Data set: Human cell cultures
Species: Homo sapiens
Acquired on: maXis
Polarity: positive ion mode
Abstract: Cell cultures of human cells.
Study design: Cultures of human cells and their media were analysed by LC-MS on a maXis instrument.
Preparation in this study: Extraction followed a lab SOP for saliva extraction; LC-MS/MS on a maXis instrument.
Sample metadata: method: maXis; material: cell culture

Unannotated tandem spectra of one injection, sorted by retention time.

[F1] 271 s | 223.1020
149.023 / 1000; 177.054 / 988; 205.985 / 208; 176.995 / 155; 178.061 / 145; 118.092 / 136
159.968 / 121

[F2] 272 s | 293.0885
293.086 / 1000; 156.998 / 316; 251.041 / 212; 211.947 / 92; 253.040 / 81; 180.201 / 71
252.041 / 69; 291.149 / 50

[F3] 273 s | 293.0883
156.999 / 1000; 109.029 / 465; 251.034 / 365; 125.032 / 331; 212.041 / 254; 155.087 / 245
242.959 / 208; 202.108 / 204; 209.153 / 195; 221.123 / 195; 220.008 / 177; 269.044 / 177
238.997 / 173; 174.047 / 161; 190.120 / 96

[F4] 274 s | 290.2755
242.249 / 1000; 274.170 / 766; 230.849 / 621; 80.944 / 540; 220.933 / 540; 177.120 / 242
124.938 / 145

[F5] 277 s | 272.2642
254.248 / 1000; 123.114 / 246; 261.012 / 188; 254.105 / 161; 255.249 / 146; 256.256 / 146
142.948 / 137; 235.156 / 131; 237.224 / 112; 241.122 / 104; 248.978 / 102; 104.065 / 98
261.054 / 94; 79.054 / 44; 257.134 / 42; 254.176 / 37

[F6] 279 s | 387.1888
105.071 / 1000; 121.064 / 373; 243.028 / 148; 119.050 / 146; 270.197 / 134; 360.986 / 132
159.020 / 130; 237.006 / 100; 349.184 / 100; 260.115 / 99; 301.145 / 97; 147.062 / 86
298.991 / 79; 344.839 / 62

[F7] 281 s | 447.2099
133.069 / 1000; 429.188 / 338; 297.143 / 303; 374.165 / 213; 129.061 / 193; 134.074 / 185
346.227 / 180; 309.105 / 175; 252.979 / 140; 205.905 / 138; 279.114 / 135; 135.959 / 50
322.239 / 28

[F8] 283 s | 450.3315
414.298 / 1000; 201.163 / 262; 339.272 / 215; 432.312 / 215; 415.311 / 190; 393.090 / 187
226.146 / 178; 320.208 / 161; 207.922 / 146; 393.172 / 138; 433.309 / 136; 415.218 / 134
236.137 / 133; 425.075 / 131; 255.173 / 124; 350.057 / 124; 446.951 / 124; 175.147 / 119
211.140 / 119; 350.916 / 109; 241.196 / 108; 149.127 / 101; 195.116 / 96; 416.300 / 96
197.105 / 94; 284.193 / 94; 265.169 / 84; 389.139 / 79

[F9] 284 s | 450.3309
414.301 / 1000; 432.311 / 569; 393.086 / 221; 433.311 / 209; 415.308 / 181; 321.262 / 154
339.272 / 128; 175.153 / 88; 203.144 / 87; 161.131 / 77; 416.317 / 74; 267.214 / 68
337.019 / 66; 189.173 / 53; 239.153 / 52; 432.272 / 50; 226.189 / 50; 121.103 / 49
215.182 / 49; 129.106 / 48; 340.277 / 47; 177.131 / 46; 201.164 / 46; 252.167 / 46
318.225 / 46; 225.174 / 43; 226.033 / 43; 348.194 / 43

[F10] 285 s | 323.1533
304.899 / 1000; 321.177 / 913; 115.038 / 748; 238.987 / 736; 80.948 / 660; 161.104 / 473
111.080 / 385

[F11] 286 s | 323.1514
299.000 / 1000; 200.035 / 615; 197.121 / 541; 321.235 / 541; 302.195 / 468; 269.056 / 303
254.304 / 174

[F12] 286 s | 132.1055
132.102 / 1000; 86.097 / 734; 113.966 / 131; 87.104 / 52
